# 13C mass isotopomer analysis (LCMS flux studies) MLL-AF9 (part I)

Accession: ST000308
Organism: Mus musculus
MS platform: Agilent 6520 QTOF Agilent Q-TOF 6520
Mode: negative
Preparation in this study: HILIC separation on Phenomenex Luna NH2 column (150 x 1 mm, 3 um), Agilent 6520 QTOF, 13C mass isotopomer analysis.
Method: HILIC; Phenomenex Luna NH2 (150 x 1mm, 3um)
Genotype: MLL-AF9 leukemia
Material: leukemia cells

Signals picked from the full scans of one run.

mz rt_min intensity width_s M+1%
741.356 26.57 1.3e3 23 -
728.339 26.57 1.3e3 11 -
274.051 26.57 1.2e3 20 -
713.337 26.59 1.8e3 39 -
729.353 26.59 1.4e3 42 -
812.396 26.59 1.3e3 18 -
830.367 26.59 1.3e3 8 79
837.423 26.61 2.7e3 27 61
197.806 26.61 2.6e3 72 -
679.342 26.61 1.8e3 11 -
754.375 26.61 1.6e3 29 -
947.437 26.61 1.6e3 20 -
757.366 26.61 1.2e3 27 -
677.339 26.62 2.0e3 19 -
666.323 26.62 1.8e3 38 -
811.410 26.62 1.4e3 32 -
234.920 26.62 1.4e3 6 -
756.366 26.62 1.3e3 12 -
500.264 26.62 1.2e3 13 -
677.332 26.64 2.2e3 31 -
531.285 26.64 2.1e3 21 -
690.350 26.64 1.9e3 31 -
477.260 26.64 1.7e3 27 -
620.298 26.64 1.5e3 53 -
840.405 26.64 1.3e3 23 -
875.402 26.66 1.8e3 32 -
646.307 26.66 1.5e3 32 -
789.355 26.66 1.5e3 39 56
500.656 26.67 3.2e3 7 60
489.273 26.67 3.2e3 52 -
1002.327 26.67 3.0e3 6 61
351.229 26.67 2.5e3 6 -
893.411 26.67 1.4e3 24 -
331.105 26.67 1.3e3 11 -
838.424 26.67 1.3e3 19 -
743.356 26.67 1.3e3 19 -
315.253 26.69 2.7e3 6 -
873.405 26.69 1.9e3 28 -
847.390 26.69 1.7e3 23 -
273.153 26.70 4.5e3 7 -
503.272 26.70 4.1e3 58 -
663.350 26.70 2.8e3 9 -
753.374 26.70 2.8e3 33 -
755.372 26.70 2.5e3 20 -
448.020 26.70 1.7e3 6 -
530.290 26.70 1.6e3 18 -
698.341 26.70 1.3e3 29 -
236.177 26.72 5.6e3 9 -
472.247 26.72 2.8e3 83 -
929.430 26.72 2.5e3 23 60
699.345 26.72 2.2e3 37 51
505.269 26.72 2.1e3 26 -
380.979 26.72 1.7e3 8 -
1052.344 26.72 1.2e3 8 -
689.349 26.74 3.4e3 35 -
691.344 26.74 2.9e3 35 -
514.291 26.74 1.6e3 36 -
199.804 26.74 1.4e3 57 -
199.168 26.74 1.3e3 11 -
401.195 26.75 1.9e3 17 -
635.351 26.75 1.8e3 35 -
470.253 26.77 4.5e3 108 -
1004.339 26.77 4.0e3 8 55
501.662 26.77 3.7e3 7 52
195.809 26.77 2.1e3 67 -
430.981 26.77 1.7e3 4 -
328.034 26.77 1.6e3 11 -
965.429 26.77 1.3e3 28 -
445.225 26.77 1.3e3 33 -
515.281 26.79 4.1e3 41 41
529.286 26.79 3.1e3 60 -
488.271 26.79 2.1e3 20 -
494.969 26.79 1.5e3 7 -
513.294 26.80 3.4e3 49 -
290.059 26.80 2.2e3 6 -
791.355 26.80 1.2e3 33 -
455.131 26.82 3.7e3 10 -
562.122 26.82 2.4e3 9 -
457.129 26.82 1.9e3 9 -
227.201 26.84 3.6e3 9 -
393.030 26.84 3.0e3 12 36
446.020 26.84 2.3e3 12 -
679.216 26.84 2.2e3 4 58
363.055 26.84 2.0e3 11 -
679.330 26.84 1.7e3 23 -
349.077 26.84 1.7e3 16 -
509.148 26.84 1.6e3 11 -
429.006 26.84 1.6e3 12 -
544.964 26.84 1.5e3 7 -
471.255 26.84 1.5e3 33 -
265.146 26.85 4.0e3 6 -
267.169 26.85 3.4e3 11 -
504.270 26.85 1.9e3 30 -
417.185 26.85 1.3e3 22 -
480.970 26.85 1.2e3 5 -
353.012 26.87 3.7e3 8 27
458.218 26.87 2.1e3 33 -
531.282 26.87 2.0e3 32 -
210.930 26.87 1.5e3 5 -
675.335 26.87 1.5e3 20 -
543.284 26.87 1.5e3 23 -
487.279 26.89 5.5e3 50 -
297.152 26.89 4.5e3 8 -
663.342 26.89 3.2e3 44 -
303.148 26.89 1.9e3 11 -
739.356 26.89 1.5e3 24 -
193.095 26.89 1.3e3 7 -
239.058 26.90 5.0e3 9 21
223.027 26.90 4.6e3 9 -
501.264 26.90 3.8e3 49 -
241.216 26.90 3.4e3 9 -
279.231 26.90 2.4e3 8 -
403.047 26.90 2.4e3 12 -
681.340 26.90 1.7e3 17 -
253.216 26.90 1.6e3 8 -
594.963 26.90 1.5e3 8 -
505.270 26.90 1.5e3 32 -
431.179 26.90 1.4e3 34 -
518.270 26.90 1.3e3 10 -
271.156 26.92 4.4e3 22 -
488.267 26.92 2.1e3 19 -
401.196 26.92 1.8e3 27 -
224.027 26.92 1.4e3 8 -
518.263 26.92 1.2e3 12 -
415.177 26.94 1.8e3 52 -
329.091 26.94 1.7e3 28 -
545.287 26.94 1.5e3 43 -
460.229 26.95 2.1e3 56 -
358.155 26.95 1.7e3 53 -
328.168 26.95 1.5e3 10 -
644.959 26.97 1.6e3 8 -
419.201 26.97 1.5e3 23 -
329.919 26.97 1.2e3 16 -
486.250 26.99 2.5e3 60 -
388.130 26.99 2.2e3 45 -
502.256 26.99 2.1e3 58 -
474.229 26.99 1.6e3 61 -
249.159 27.00 4.9e3 11 -
293.178 27.00 4.0e3 8 -
332.915 27.00 2.5e3 22 -
458.221 27.00 2.1e3 18 -
427.049 27.00 1.5e3 11 -
317.093 27.00 1.3e3 20 -
281.247 27.02 5.7e3 10 -
293.175 27.02 3.8e3 14 -
517.267 27.02 2.8e3 57 -
331.103 27.02 2.5e3 24 -
449.033 27.04 2.6e3 9 -
288.094 27.04 2.6e3 7 -
422.108 27.04 1.6e3 22 -
349.089 27.04 1.4e3 6 -
694.955 27.04 1.3e3 8 -
347.108 27.05 4.9e3 7 25
425.056 27.05 3.8e3 8 38
463.036 27.05 3.6e3 14 28
424.062 27.05 1.7e3 8 -
307.191 27.05 1.7e3 11 -
195.031 27.05 1.3e3 25 -
269.247 27.07 2.8e3 11 -
274.051 27.07 1.9e3 37 -
307.195 27.07 1.8e3 11 -
331.918 27.07 1.5e3 23 -
500.270 27.07 1.4e3 10 -
389.125 27.07 1.4e3 15 -
650.139 27.09 3.3e3 27 -
497.284 27.09 1.8e3 14 -
397.010 27.09 1.6e3 12 -
599.316 27.09 1.6e3 10 -
420.082 27.09 1.5e3 18 -
248.043 27.09 1.2e3 15 -
548.105 27.10 1.3e3 6 -
372.133 27.10 1.3e3 69 -
773.157 27.10 1.2e3 5 -
515.275 27.12 3.0e3 20 -
499.278 27.12 2.2e3 20 -
141.016 27.12 1.2e3 80 -
329.919 27.14 1.3e3 12 -
513.068 27.17 3.2e3 11 39
587.106 27.19 2.5e3 30 52
371.081 27.19 1.6e3 21 -
387.060 27.20 4.5e3 12 29
484.134 27.20 1.6e3 28 -
347.089 27.22 4.8e3 11 39
525.121 27.22 2.8e3 6 -
569.095 27.22 2.6e3 31 -
649.207 27.22 2.3e3 16 -
134.893 27.22 1.9e3 86 -
559.174 27.22 1.7e3 16 -
598.100 27.22 1.3e3 13 -
527.274 27.24 1.6e3 43 -
537.041 27.25 2.0e3 12 -
415.173 27.25 1.3e3 5 -
483.133 27.27 3.7e3 25 -
650.206 27.27 1.6e3 7 -
623.089 27.27 1.5e3 21 56
942.517 27.27 1.3e3 60 -
488.269 27.29 1.3e3 13 -
345.078 27.30 3.0e3 9 -
577.127 27.30 1.6e3 8 -
493.103 27.30 1.5e3 11 -
497.061 27.30 1.4e3 15 -
260.920 27.30 1.4e3 9 -
570.099 27.30 1.2e3 30 -
399.061 27.32 4.0e3 4 -
541.147 27.32 1.9e3 11 -
525.135 27.34 4.3e3 7 41
943.530 27.34 3.9e3 52 64
957.250 27.34 2.9e3 17 -
343.087 27.34 2.9e3 12 -
967.524 27.34 1.8e3 61 -
978.515 27.34 1.8e3 15 103
959.252 27.34 1.7e3 18 45
483.257 27.34 1.5e3 14 -
965.514 27.35 3.6e3 55 -
1161.084 27.35 1.4e3 16 115
957.999 27.39 4.1e3 16 -
941.514 27.39 2.5e3 68 -
957.509 27.40 3.1e3 14 -
482.252 27.40 2.7e3 38 -
966.518 27.40 2.3e3 60 -
958.250 27.40 2.2e3 18 -
452.161 27.40 1.8e3 12 -
311.113 27.42 5.8e3 13 25
897.283 27.42 3.7e3 19 65
1140.075 27.42 2.2e3 12 109
763.524 27.42 1.7e3 32 -
793.310 27.42 1.7e3 9 69
819.306 27.44 5.0e3 10 64
451.160 27.44 3.7e3 14 -
425.055 27.44 2.1e3 10 -
471.762 27.44 1.4e3 56 -
818.310 27.44 1.2e3 9 -
503.269 27.45 1.7e3 64 -
915.501 27.47 2.4e3 32 57
195.809 27.47 1.5e3 32 -
458.230 27.47 1.5e3 48 -
427.051 27.47 1.3e3 13 -
471.258 27.49 3.6e3 69 -
548.106 27.49 1.5e3 5 -
836.543 27.50 3.6e3 87 -
619.432 27.54 2.7e3 58 49
457.244 27.54 2.2e3 54 -
473.078 27.54 1.6e3 6 -
533.044 27.54 1.4e3 12 -
621.113 27.55 3.1e3 17 55
609.055 27.55 2.8e3 19 45
608.057 27.55 1.9e3 21 -
419.083 27.57 4.1e3 17 36
623.099 27.57 2.5e3 12 49
326.034 27.57 2.4e3 17 -
601.118 27.57 1.8e3 11 41
504.097 27.57 1.4e3 27 -
422.107 27.57 1.4e3 23 -
997.015 27.57 1.3e3 88 -
599.108 27.59 4.9e3 16 40
725.470 27.59 1.9e3 8 -
805.986 27.59 1.9e3 105 -
260.917 27.59 1.4e3 13 -
405.031 27.59 1.4e3 14 -
738.507 27.59 1.3e3 32 -
460.227 27.59 1.2e3 20 -
645.448 27.60 5.2e3 58 48
617.120 27.60 4.2e3 16 57
330.918 27.60 3.5e3 92 -
271.156 27.60 3.3e3 63 -
651.142 27.60 2.4e3 8 -
332.914 27.60 1.9e3 58 -
195.032 27.60 1.4e3 91 -
620.129 27.60 1.3e3 23 -
607.055 27.62 3.9e3 19 -
388.130 27.62 2.2e3 83 -
276.932 27.62 1.7e3 10 -
330.080 27.62 1.4e3 36 -
713.063 27.64 3.6e3 9 69
445.226 27.64 2.9e3 17 -
423.092 27.64 2.1e3 115 -
545.116 27.64 2.0e3 12 -
347.085 27.64 1.6e3 16 -
435.136 27.64 1.6e3 14 -
689.486 27.64 1.5e3 15 -
273.153 27.64 1.4e3 14 -
272.149 27.64 1.3e3 13 -
257.923 27.65 3.2e3 79 -
473.094 27.65 2.2e3 6 -
1001.030 27.65 1.4e3 14 70
312.170 27.65 1.3e3 123 -
425.089 27.65 1.3e3 10 -
331.103 27.67 2.0e3 33 -
472.249 27.67 1.5e3 54 -
980.522 27.67 1.3e3 18 -
671.464 27.69 4.9e3 97 -
211.079 27.69 2.9e3 10 -
544.125 27.69 1.5e3 11 -
716.515 27.69 1.3e3 26 -
502.252 27.69 1.3e3 31 -
695.458 27.69 1.2e3 40 -
400.053 27.70 2.2e3 88 -
751.461 27.70 2.1e3 54 51
731.096 27.70 1.6e3 12 -
208.933 27.72 2.1e3 87 -
814.541 27.72 1.7e3 15 -
979.522 27.72 1.7e3 19 -
483.143 27.72 1.5e3 7 -
821.569 27.72 1.4e3 7 -
273.153 27.72 1.3e3 31 -
311.167 27.74 5.5e3 216 -
725.462 27.74 2.0e3 14 -
659.500 27.74 1.9e3 21 -
860.458 27.74 1.7e3 41 -
459.018 27.74 1.5e3 96 -
461.264 27.74 1.3e3 14 -
486.244 27.74 1.3e3 16 -
613.158 27.75 4.1e3 16 59
844.490 27.75 2.6e3 35 51
339.198 27.75 2.1e3 158 -
851.138 27.75 1.9e3 34 -
261.056 27.75 1.6e3 35 -
359.119 27.75 1.3e3 29 -
824.546 27.77 2.6e3 47 -
853.132 27.77 1.7e3 32 -
959.013 27.79 2.6e3 27 64
619.126 27.79 2.6e3 19 -
392.289 27.79 2.1e3 31 -
716.506 27.79 1.5e3 21 -
482.246 27.80 2.1e3 7 -
915.508 27.80 1.9e3 10 -
845.499 27.80 1.3e3 20 -
791.164 27.82 2.0e3 29 -
437.266 27.82 1.9e3 32 -
958.516 27.84 2.6e3 25 66
585.106 27.84 1.6e3 10 -
579.507 27.84 1.3e3 16 -
825.547 27.85 1.3e3 34 -
486.251 27.85 1.2e3 9 -
467.126 27.87 3.6e3 38 -
763.172 27.87 3.1e3 18 72
1141.584 27.87 1.3e3 32 77
789.075 27.89 1.9e3 15 -
738.505 27.89 1.7e3 66 -
792.168 27.89 1.4e3 31 -
731.112 27.90 2.6e3 21 45
945.521 27.90 1.4e3 38 68
593.144 27.92 4.1e3 8 -
790.548 27.94 1.8e3 17 -
822.581 27.94 1.3e3 10 66
561.252 27.95 4.5e3 32 -
673.124 27.95 2.4e3 41 62
256.234 27.95 1.2e3 41 -
529.078 27.97 2.4e3 25 51
482.251 27.97 2.0e3 34 -
788.080 27.97 1.8e3 18 -
272.147 27.97 1.4e3 11 -
846.483 27.97 1.3e3 7 -
725.479 27.99 2.0e3 11 -
463.282 27.99 1.7e3 26 -
641.200 27.99 1.7e3 10 -
700.168 27.99 1.6e3 10 -
581.100 28.00 4.3e3 8 -
789.082 28.00 2.9e3 20 -
402.047 28.00 1.3e3 18 -
738.180 28.02 4.4e3 33 -
730.113 28.02 3.7e3 26 -
562.254 28.02 3.0e3 30 -
289.059 28.02 2.4e3 25 -
195.810 28.02 1.3e3 56 -
541.162 28.04 4.8e3 23 47
667.160 28.04 1.6e3 23 -
795.178 28.04 1.4e3 27 -
862.571 28.04 1.3e3 20 -
801.544 28.04 1.2e3 10 -
791.175 28.05 2.7e3 14 -
745.159 28.05 1.4e3 20 -
271.096 28.05 1.4e3 13 -
289.062 28.07 2.0e3 13 -
486.248 28.07 1.4e3 16 -
565.234 28.07 1.3e3 24 -
466.134 28.09 4.1e3 8 -
851.153 28.09 2.3e3 21 -
563.262 28.09 1.3e3 9 -
545.126 28.10 3.5e3 19 45
688.493 28.10 2.9e3 82 -
249.974 28.10 1.6e3 145 -
915.549 28.10 1.4e3 13 -
655.102 28.10 1.4e3 13 -
793.180 28.12 3.4e3 60 -
725.491 28.12 2.2e3 13 -
265.148 28.12 1.4e3 31 -
792.178 28.12 1.3e3 11 -
689.499 28.15 1.8e3 63 -
662.220 28.15 1.7e3 10 -
274.051 28.19 2.2e3 61 -
677.501 28.19 1.3e3 29 -
260.920 28.20 1.6e3 11 -
365.261 28.22 2.1e3 29 -
805.986 28.22 2.0e3 282 -
852.144 28.22 1.3e3 50 -
800.547 28.24 2.9e3 57 -
467.131 28.24 1.9e3 11 -
591.400 28.24 1.6e3 62 -
261.058 28.24 1.5e3 7 -
